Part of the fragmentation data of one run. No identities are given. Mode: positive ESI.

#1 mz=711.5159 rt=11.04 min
strong (>30%): 711.518
medium (5-30%): 184.072 337.234 523.472 708.486 709.499
weak (<5%): 80.061 129.074 151.148 166.132 175.125 185.073 217.092 233.192 255.207 293.205 299.190 299.255 306.283 314.287 315.243 327.041 339.258 358.280 389.757 496.261 525.275 568.516 608.391 609.401 622.775 663.457 664.498 693.521 707.522 708.560

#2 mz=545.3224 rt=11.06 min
strong (>30%): 545.323
medium (5-30%): 165.090 543.375 543.401
weak (<5%): 107.087 116.075 127.073 129.071 137.099 165.047 174.103 179.089 195.136 230.155 236.110 241.141 257.080 297.213 298.139 328.225 338.250 360.236 379.126 388.246 399.312 425.309 457.321 485.306 494.770 514.498 529.335 542.323 543.045 543.291 543.324 543.529

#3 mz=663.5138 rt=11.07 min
strong (>30%): 663.519
medium (5-30%): 337.231 522.485 524.502 525.508 660.481 661.502
weak (<5%): 85.101 95.089 101.073 138.059 238.967 252.267 266.296 282.257 294.277 298.308 299.257 321.242 335.247 348.232 363.170 363.202 364.264 439.203 460.359 506.502 523.477 531.506 551.330 607.393 625.488 631.455 637.425 647.482 661.430

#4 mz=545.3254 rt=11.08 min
strong (>30%): 545.321
medium (5-30%): 165.089 348.234 351.715 387.283 457.405 542.407 543.380
weak (<5%): 121.103 145.101 155.015 167.096 175.148 176.996 189.087 225.164 228.075 249.133 257.070 262.062 264.004 272.094 282.091 296.198 340.188 342.197 363.277 388.197 403.288 414.416 422.283 429.368 449.336 471.306 528.342 543.471

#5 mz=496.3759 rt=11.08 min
strong (>30%): 372.251 496.380
medium (5-30%): 125.133 155.010 156.065 182.088 184.073 199.106 201.108 202.123 217.144 242.157 300.234 301.234 380.344 385.259 477.332 480.345 481.348 482.342 493.363 494.374 494.420
weak (<5%): 83.083 132.104 175.133 197.121 201.136 239.143 240.116 241.086 252.134 307.258 311.173 352.850 448.126

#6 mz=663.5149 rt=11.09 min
strong (>30%): 663.518
medium (5-30%): 299.254 337.233 522.484 524.512 661.445 661.500
weak (<5%): 91.039 145.107 161.134 194.049 226.167 232.174 256.219 303.104 305.250 314.962 319.939 338.240 340.287 351.269 364.257 365.233 392.081 392.298 506.501 523.482 525.509 526.329 587.763 597.419 617.513 619.396 625.182 660.499 661.983

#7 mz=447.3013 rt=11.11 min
strong (>30%): 447.301
medium (5-30%): 165.089 203.118 216.132 230.152 231.150 389.223 427.356 428.364 429.365
weak (<5%): 89.061 164.084 184.151 186.092 187.111 188.094 202.116 205.122 215.126 230.098 232.153 245.164 275.202 347.191 358.173 375.210 389.183 390.224 391.233 400.222 405.251 430.276 431.267 432.268 445.233 445.361

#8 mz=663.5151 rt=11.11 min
strong (>30%): 661.500 663.513
medium (5-30%): 123.044 249.976 299.259 313.284 337.235 339.293 371.258 495.256 522.487 523.456 523.496 524.498 619.395 660.494
weak (<5%): 121.104 173.097 201.115 250.188 289.119 336.194 336.377 349.273 351.262 382.263 417.272 419.255 424.281 496.264 502.465 510.475 597.386 607.318 607.379 638.504

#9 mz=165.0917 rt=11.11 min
strong (>30%): 165.091
medium (5-30%): 79.055 120.059 120.082 124.087 126.063
weak (<5%): 137.086

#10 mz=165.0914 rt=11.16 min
strong (>30%): 165.093
medium (5-30%): 83.061 90.984 119.969 120.040 122.071 124.088 135.086 137.092 147.080
weak (<5%): 143.996

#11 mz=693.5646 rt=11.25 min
strong (>30%): 355.263 693.565
medium (5-30%): 159.119 283.262 284.270 337.249 356.268 373.272 374.277 554.513 691.507
weak (<5%): 93.070 119.085 135.115 149.130 153.126 175.150 177.126 181.160 199.146 200.153 247.232 265.249 282.277 338.259 353.254 357.273 367.316 391.300 392.289 529.496 536.507 551.507 555.521 637.517 690.511

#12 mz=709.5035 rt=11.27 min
strong (>30%): 184.073 706.534 709.503
medium (5-30%): 163.149 327.082 335.219 355.269 367.323 439.196 495.273 551.327 607.387 608.395 663.450 707.467 707.525
weak (<5%): 82.955 123.092 135.123 146.100 185.077 189.142 210.168 213.189 217.126 251.043 283.234 316.193 353.221 374.274 383.147 404.219 428.860 496.275 552.329 664.449

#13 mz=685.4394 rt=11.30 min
strong (>30%): 685.430
medium (5-30%): 357.276 682.501
weak (<5%): 103.036 118.086 161.133 207.138 221.150 236.931 254.175 255.203 263.231 277.215 279.223 283.246 293.159 295.226 312.292 320.229 337.259 355.258 358.303 360.255 373.274 385.241 389.264 391.289 399.083 505.788 510.497 616.431 640.483 667.492 683.441 683.479 683.544

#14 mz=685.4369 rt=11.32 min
strong (>30%): 685.435
medium (5-30%): 295.225 356.265 683.450 683.483
weak (<5%): 86.098 147.103 149.140 158.113 161.068 206.895 215.168 224.073 234.956 263.230 274.184 277.216 281.083 299.259 313.242 339.275 349.130 355.263 357.275 357.730 358.333 376.305 389.281 397.275 400.186 451.129 646.209 665.470 668.495 682.471 682.534

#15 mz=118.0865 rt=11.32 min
strong (>30%): 118.087
medium (5-30%): 76.935

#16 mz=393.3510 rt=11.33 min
strong (>30%): 83.087 393.353
medium (5-30%): 82.075 83.063 84.090 97.103 135.116 139.141 140.987 141.980 145.099 154.987 157.006 157.103 159.119 171.115 179.147 193.119 197.131 202.117 203.178 209.132 233.220 255.214 267.842 295.248 296.236 299.275 309.260 352.097 366.842 375.333 379.319 391.210 391.279 391.312

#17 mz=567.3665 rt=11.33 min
strong (>30%): 145.085
medium (5-30%): 155.010 281.082 397.387 549.351
weak (<5%): 98.986 109.063 109.099 146.086 147.078 176.877 225.054 227.180 235.170 253.000 279.241 280.168 289.175 293.137 297.255 304.154 307.166 308.309 325.144 327.302 347.237 380.306 423.256 477.218 550.352 564.350 564.837 565.280 565.360 565.410 565.465

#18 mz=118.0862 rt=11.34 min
strong (>30%): 118.086
medium (5-30%): 101.060

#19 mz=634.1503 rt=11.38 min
strong (>30%): 373.101 374.098 634.151
medium (5-30%): 202.124 216.136 223.067 224.069 225.044 227.046 266.994 283.052 285.012 287.002 298.083 299.074 301.057 320.058 338.176 355.069 356.073 357.067 358.071 359.017 359.070 372.098 375.095 447.107 631.447 632.501
weak (<5%): 208.031 209.024 300.048 431.083 539.395 616.477 631.510

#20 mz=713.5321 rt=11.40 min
strong (>30%): 713.529
medium (5-30%): 184.070 244.179 339.251 496.271 552.332 609.379 665.447 710.514 711.513
weak (<5%): 93.073 125.089 127.996 149.135 164.009 184.898 193.123 202.104 209.147 215.122 236.128 243.039 256.095 260.170 280.274 290.979 308.119 321.206 327.233 338.277 357.196 394.275 417.373 600.499 667.434 709.534

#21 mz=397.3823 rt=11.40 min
strong (>30%): 397.379
medium (5-30%): 81.071 111.117 121.102 123.114 126.130 135.115 147.117 157.106 159.112 161.135 169.034 172.991 175.005 186.141 186.995 187.150 189.152 236.990 243.211 255.215 278.014 280.020 283.146 285.249 286.257 289.259 293.074 297.078 341.236 350.268 352.353 358.182 379.309 384.075 385.215

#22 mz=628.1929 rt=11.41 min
strong (>30%): 223.062 299.061 355.071 371.101 372.105 445.116
medium (5-30%): 167.057 207.033 225.045 226.060 232.134 238.139 266.996 281.052 283.032 285.012 286.007 297.079 300.057 342.016 355.035 356.072 359.025 360.030 373.021 373.101 374.099 391.188 397.388 497.384 527.386 559.724 624.494 625.444 626.445 626.496

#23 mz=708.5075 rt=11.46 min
strong (>30%): 184.072 495.266 663.459 706.535 708.510
medium (5-30%): 185.078 327.080 355.262 383.135 384.136 439.204 496.271 523.476 551.327 607.387 608.393 664.456 705.470 705.526 705.602
weak (<5%): 124.999 173.134 179.141 189.172 203.873 211.150 215.190 299.248 363.167 371.215 441.213 524.475 539.529 552.343 637.513 665.457

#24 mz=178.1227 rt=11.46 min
strong (>30%): 119.050 178.124
medium (5-30%): 120.057 137.912
weak (<5%): 125.078

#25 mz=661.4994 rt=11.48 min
strong (>30%): 661.499
medium (5-30%): 551.327
weak (<5%): 93.071 122.051 199.156 207.208 235.198 260.868 271.220 278.235 284.222 286.244 299.252 327.078 348.210 351.238 357.274 364.262 378.271 383.137 439.198 440.203 495.262 496.274 497.266 498.499 506.301 521.479 522.497 552.335 607.387 608.406 658.444 658.536 659.435 659.453

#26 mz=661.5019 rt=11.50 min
strong (>30%): 661.500
medium (5-30%): 299.257 307.111 327.081 383.140 439.206 495.259 523.470 551.334 607.393
weak (<5%): 155.009 161.119 163.154 173.095 191.183 234.103 271.229 272.141 275.196 282.282 285.235 309.105 328.094 357.281 363.173 384.140 385.278 480.466 496.261 522.497 552.333 559.799 644.463 650.505 658.479 659.489

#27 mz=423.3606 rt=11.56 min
strong (>30%): 423.358
medium (5-30%): 81.076 95.087 110.106 119.086 121.103 122.104 135.117 149.129 155.006 161.137 165.089 166.130 177.167 183.045 184.886 187.139 188.975 189.170 191.176 201.157 217.189 229.011 229.211 245.151 270.231 281.223 297.255 352.691 353.679 358.217 365.319 381.699 405.350 421.229 421.335

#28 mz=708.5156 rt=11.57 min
strong (>30%): 184.074 439.204 495.266 551.328 607.390 663.455 664.457 706.544 708.515
medium (5-30%): 251.048 315.254 327.079 363.184 383.138 384.142 440.207 496.267 497.275 524.485 525.499 542.521 552.332 608.392 665.454 705.503 705.565
weak (<5%): 164.011 239.109 307.113 328.074 335.240 495.187 523.471 564.512 609.386 667.456

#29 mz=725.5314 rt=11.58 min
strong (>30%): 685.438 686.440
medium (5-30%): 333.242 351.253 357.280 687.453
weak (<5%): 184.075 299.262 352.261 358.281 607.404 663.453 685.324 685.368 707.523 708.526 723.524

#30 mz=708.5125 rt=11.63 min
strong (>30%): 184.072 439.201 495.269 496.268 551.330 607.396 608.395 663.456 664.461 708.507
medium (5-30%): 185.078 295.223 327.075 383.138 384.146 440.206 523.466 551.278 552.331 553.341 569.479 609.400 665.459 705.567 706.531
weak (<5%): 117.093 154.145 254.219 299.733 307.105 421.480 442.218 537.492 655.518 689.519 705.492

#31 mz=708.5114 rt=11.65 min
strong (>30%): 184.074 439.203 495.265 551.324 607.389 608.391 663.452 664.457 708.511
medium (5-30%): 251.042 327.076 383.137 384.148 440.201 496.269 552.332 609.397 665.478 705.514 706.541
weak (<5%): 111.090 147.119 299.254 307.109 357.150 357.277 479.582 497.270 523.470 524.488 525.513 543.511 551.746 553.332 688.448 705.598

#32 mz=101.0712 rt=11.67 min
strong (>30%): 101.071
medium (5-30%): 98.009

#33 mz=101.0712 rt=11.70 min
strong (>30%): 101.073
medium (5-30%): 79.999 90.002 94.001

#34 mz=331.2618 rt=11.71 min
strong (>30%): 331.257
medium (5-30%): 85.103 95.086 123.108 174.027 181.046 182.157 195.000 230.020 237.882 239.237 248.867 258.884 272.881 273.911 284.799 284.902 285.794 292.829 309.864 313.250 329.190 329.250

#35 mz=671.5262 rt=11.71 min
strong (>30%): 279.230 297.244 355.264 357.278 373.269 669.440 669.939
medium (5-30%): 87.046 123.118 145.101 187.150 195.146 209.149 211.143 215.180 216.173 263.247 281.243 317.192 319.244 337.254 356.269 358.279 371.256 374.269 375.247 389.272 570.297 636.523 653.508 654.514 654.545 668.420 668.546 669.499 671.533

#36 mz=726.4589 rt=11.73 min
strong (>30%): 685.436 686.439
medium (5-30%): 687.441
weak (<5%): 184.072

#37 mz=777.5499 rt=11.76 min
strong (>30%): 184.075 777.548
medium (5-30%): 365.265 435.274
weak (<5%): 81.070 100.115 112.095 116.129 124.998 133.063 146.983 169.006 187.110 238.258 247.141 292.187 299.061 307.293 346.794 365.318 366.261 391.280 436.281 450.265 480.263 492.422 511.222 597.481 598.481 608.404 677.541 721.619 774.026 774.473 774.546 775.554

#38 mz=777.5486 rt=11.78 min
strong (>30%): 777.548
medium (5-30%): 184.075 365.266 366.263 391.279 435.276 436.273 721.481
weak (<5%): 101.069 113.138 120.966 121.102 123.119 125.000 185.075 238.252 253.046 261.221 281.132 299.211 299.256 307.289 314.282 349.260 447.803 462.268 478.258 480.259 551.331 597.483 607.386 721.406 773.549 774.529 775.565 775.619

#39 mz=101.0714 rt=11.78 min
strong (>30%): 101.071
medium (5-30%): 98.008

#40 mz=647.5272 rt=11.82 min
strong (>30%): 357.278 358.282
medium (5-30%): 135.117 149.129 177.164 193.122 255.232 321.261 339.262 375.291 644.494 645.501 647.529
weak (<5%): 143.142 145.101 147.117 151.111 195.212 200.197 203.180 215.184 219.213 235.175 239.183 247.170 273.208 296.261 312.278 359.287 376.293 479.255 611.502 612.498 629.497 643.514 645.464

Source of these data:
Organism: Mus musculus
Instrument: maXis
Study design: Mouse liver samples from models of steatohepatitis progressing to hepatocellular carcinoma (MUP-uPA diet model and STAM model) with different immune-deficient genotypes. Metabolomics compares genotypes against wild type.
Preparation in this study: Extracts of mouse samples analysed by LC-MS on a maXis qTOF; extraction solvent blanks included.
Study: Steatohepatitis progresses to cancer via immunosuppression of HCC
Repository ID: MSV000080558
